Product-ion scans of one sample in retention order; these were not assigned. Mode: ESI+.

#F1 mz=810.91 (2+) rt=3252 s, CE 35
- +++ (> 33 %): 736.45, 737.09, 679.86, 680.51
- ++ (8–33 %): 788.09, 1164.55, 666.05, 793.44, 1165.67, 1065.39, 727.67, 722.42
- + (≤ 8 %): 1221.63, 1066.50, 723.14, 994.48, 1222.58, 801.82, 308.27

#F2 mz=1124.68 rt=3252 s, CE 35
- +++ (> 33 %): 1066.64, 1065.67
- ++ (8–33 %): 1106.67, 1105.73
- + (≤ 8 %): 995.71, 994.69, 1038.64

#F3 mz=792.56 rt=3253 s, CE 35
- +++ (> 33 %): 613.55, 757.26
- ++ (8–33 %): 719.02, 595.54, 365.25, 775.20, 409.66, 743.04, 333.26, 335.44, 435.15, 405.48, 519.68
- + (≤ 8 %): 311.98, 746.55, 423.68, 310.20, 243.54, 251.43, 543.33, 397.48, 739.48, 774.59

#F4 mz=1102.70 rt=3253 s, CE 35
- +++ (> 33 %): 665.29, 666.33, 1084.71
- ++ (8–33 %): 648.24, 647.25, 486.26, 1083.82, 485.27, 1044.44, 892.42, 607.29, 971.48, 487.07
- + (≤ 8 %): 339.22, 608.35, 891.52, 1043.48, 746.23, 504.09, 893.35, 505.37

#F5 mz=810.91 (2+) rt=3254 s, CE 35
- +++ (> 33 %): 736.54
- ++ (8–33 %): 680.49, 679.81, 788.07, 1164.54, 737.51, 665.89, 722.39
- + (≤ 8 %): 1165.60, 666.67, 1065.44, 793.14, 723.05, 1221.49, 802.03, 994.35, 1222.58, 727.63

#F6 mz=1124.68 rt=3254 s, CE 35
- +++ (> 33 %): 1066.66, 1065.71
- ++ (8–33 %): 1106.71, 1105.73
- + (≤ 8 %): 995.65, 994.55, 1038.73

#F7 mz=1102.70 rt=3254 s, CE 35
- +++ (> 33 %): 666.29, 665.35, 1084.49, 648.28
- ++ (8–33 %): 647.30, 1044.52, 486.31, 485.28, 892.42, 607.43, 608.32, 971.53
- + (≤ 8 %): 339.18, 893.43, 487.40, 504.30, 746.31, 891.52, 1074.82, 876.39, 874.45, 989.54, 638.40, 632.41, 834.49

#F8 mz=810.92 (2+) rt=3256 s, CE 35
- +++ (> 33 %): 736.37, 680.09, 737.00
- ++ (8–33 %): 1164.50, 788.12, 722.65, 665.79, 1065.52, 666.46, 1221.49, 1165.58, 793.18
- + (≤ 8 %): 1222.55, 680.97, 994.45, 1066.57, 801.53, 995.49, 788.92, 727.61, 794.03

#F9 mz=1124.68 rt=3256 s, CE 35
- +++ (> 33 %): 1066.71, 1065.86
- ++ (8–33 %): 1106.73, 1105.85
- + (≤ 8 %): 995.63

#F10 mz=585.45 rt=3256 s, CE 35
- +++ (> 33 %): 567.41, 493.52
- ++ (8–33 %): 511.43, 475.51, 549.46, 487.54, 515.50, 489.31
- + (≤ 8 %): 501.41, 473.34, 529.56, 213.31, 337.31, 419.46, 383.40, 463.49, 231.17, 335.30, 215.26, 461.26, 405.37, 297.30, 309.35, 497.47, 395.27, 327.43, 333.43, 433.51

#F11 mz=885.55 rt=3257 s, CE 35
- +++ (> 33 %): 607.29, 547.31
- ++ (8–33 %): 857.64
- + (≤ 8 %): 579.42

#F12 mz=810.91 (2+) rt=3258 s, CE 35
- +++ (> 33 %): 736.55, 680.10
- ++ (8–33 %): 1164.54, 722.69, 787.91, 737.41, 1165.54, 793.20, 788.55, 666.66
- + (≤ 8 %): 1221.57, 665.84, 1065.47, 1222.65, 994.45, 681.04

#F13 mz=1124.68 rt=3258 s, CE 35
- +++ (> 33 %): 1066.65, 1065.72
- ++ (8–33 %): 1106.72
- + (≤ 8 %): 995.66, 1105.78, 1096.67

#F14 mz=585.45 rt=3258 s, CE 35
- +++ (> 33 %): 567.50, 493.46
- ++ (8–33 %): 475.44, 511.43, 501.37, 487.40
- + (≤ 8 %): 515.41, 529.32, 309.41, 549.46, 409.49, 461.39, 443.41, 337.35, 531.45, 335.36, 473.49, 227.34, 355.30, 489.44, 395.39, 503.44, 433.26, 369.25, 381.45, 323.37, 447.46, 319.31

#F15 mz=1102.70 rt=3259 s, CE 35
- +++ (> 33 %): 666.29, 665.31, 1084.68, 648.35
- ++ (8–33 %): 1044.45, 486.39, 647.28, 485.24, 892.47, 1083.97, 971.49, 607.31, 608.36
- + (≤ 8 %): 1043.49, 487.37, 339.11, 504.20, 893.52, 746.40, 989.42, 891.42, 536.30

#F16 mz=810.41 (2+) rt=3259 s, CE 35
- +++ (> 33 %): 736.61
- ++ (8–33 %): 679.86, 680.47, 1164.58, 788.05, 722.66, 666.10, 1165.60, 1065.51, 793.53
- + (≤ 8 %): 737.45, 1221.47, 789.02, 1066.58, 1222.67

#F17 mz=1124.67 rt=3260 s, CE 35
- +++ (> 33 %): 1066.64, 1065.69
- ++ (8–33 %): 1106.66, 1105.70
- + (≤ 8 %): 994.68, 995.71, 1096.67

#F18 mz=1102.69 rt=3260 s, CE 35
- +++ (> 33 %): 665.26, 666.30, 1084.65, 648.33, 647.25
- ++ (8–33 %): 486.36, 1044.57, 485.44, 607.29, 971.47, 892.53, 339.22, 487.20, 1043.67, 1083.52
- + (≤ 8 %): 608.30, 536.25, 989.40, 391.20, 893.49, 514.19, 1074.62, 746.38, 874.81, 891.44, 340.29, 504.18, 970.49

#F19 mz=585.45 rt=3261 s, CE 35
- +++ (> 33 %): 567.44, 493.41, 475.39
- ++ (8–33 %): 511.39, 515.48, 549.53, 213.20
- + (≤ 8 %): 461.42, 487.56, 381.39, 501.39, 391.26, 337.33, 309.35, 489.38, 473.46, 313.27, 335.25, 447.40, 433.52, 261.36, 539.40, 199.26, 409.40, 307.27, 355.45, 531.56, 259.17

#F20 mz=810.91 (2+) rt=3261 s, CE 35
- +++ (> 33 %): 736.61
- ++ (8–33 %): 679.78, 680.50, 788.13, 1164.49, 666.11, 1165.54, 793.31
- + (≤ 8 %): 737.46, 722.36, 1065.47, 1221.52, 801.68, 723.09, 727.68

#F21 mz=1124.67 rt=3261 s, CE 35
- +++ (> 33 %): 1066.65, 1065.71
- ++ (8–33 %): 1106.71, 1105.69
- + (≤ 8 %): 995.75, 994.58, 1038.75

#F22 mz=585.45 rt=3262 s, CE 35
- +++ (> 33 %): 567.49, 493.46
- ++ (8–33 %): 475.49, 511.43, 529.47, 501.52, 487.49
- + (≤ 8 %): 549.36, 349.23, 461.57, 395.51, 355.21, 515.37, 213.18, 327.39, 483.28, 381.43, 313.25, 367.43, 351.29, 335.34, 451.39, 527.50, 309.40, 259.36, 371.36, 469.48, 531.28

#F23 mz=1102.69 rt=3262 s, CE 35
- +++ (> 33 %): 666.27, 665.35, 1084.68
- ++ (8–33 %): 648.38, 647.29, 486.39, 1044.61, 485.30, 892.39, 608.37, 893.46, 487.27, 607.35
- + (≤ 8 %): 1083.85, 339.21, 746.38, 1043.64, 514.40, 505.29, 891.41, 989.56, 971.46, 745.20, 536.19, 504.41

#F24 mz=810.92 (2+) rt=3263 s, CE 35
- +++ (> 33 %): 736.58, 680.08
- ++ (8–33 %): 788.12, 1164.53, 666.10, 722.67, 737.43, 1065.47, 1221.64
- + (≤ 8 %): 1165.53, 680.98, 1066.50, 793.56, 994.56, 801.70, 728.37

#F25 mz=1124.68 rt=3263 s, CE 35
- +++ (> 33 %): 1066.67, 1065.67
- ++ (8–33 %): 1106.69, 1105.70
- + (≤ 8 %): 994.63, 995.67

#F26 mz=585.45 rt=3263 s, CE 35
- +++ (> 33 %): 567.48, 493.42
- ++ (8–33 %): 511.53, 475.50, 529.50, 395.45, 549.56, 487.40
- + (≤ 8 %): 515.42, 501.53, 351.34, 337.38, 473.39, 489.55, 213.25, 461.49, 409.44, 299.33, 355.38, 433.41, 309.40, 341.31, 231.24, 531.64, 369.47, 253.37, 273.25, 385.49

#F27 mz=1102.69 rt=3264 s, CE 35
- +++ (> 33 %): 666.33, 665.31, 1084.60
- ++ (8–33 %): 648.42, 647.47, 486.34, 485.31, 1044.62, 892.46, 608.30, 971.49, 893.46, 339.35
- + (≤ 8 %): 607.34, 1043.79, 989.71, 504.50, 835.52, 891.61, 1074.65, 487.29

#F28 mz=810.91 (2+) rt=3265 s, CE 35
- +++ (> 33 %): 736.56, 679.83
- ++ (8–33 %): 680.52, 1164.54, 787.82, 666.14, 722.47, 737.49, 1165.55, 1221.56, 1065.51, 788.43
- + (≤ 8 %): 793.26, 1222.58, 801.76, 727.56

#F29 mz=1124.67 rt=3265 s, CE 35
- +++ (> 33 %): 1066.70, 1065.80
- ++ (8–33 %): 1106.71, 1105.69
- + (≤ 8 %): 995.63, 994.60, 1096.72

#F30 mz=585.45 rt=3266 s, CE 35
- +++ (> 33 %): 567.41, 493.43
- ++ (8–33 %): 511.42, 475.51, 487.41, 529.39, 461.33
- + (≤ 8 %): 473.32, 335.31, 327.25, 503.41, 373.33, 447.38, 515.50, 309.26, 549.41, 383.46, 313.30, 437.39, 337.41, 443.27, 477.50, 241.26

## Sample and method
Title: Comparison of leaf metabolites among spinach varieties 2
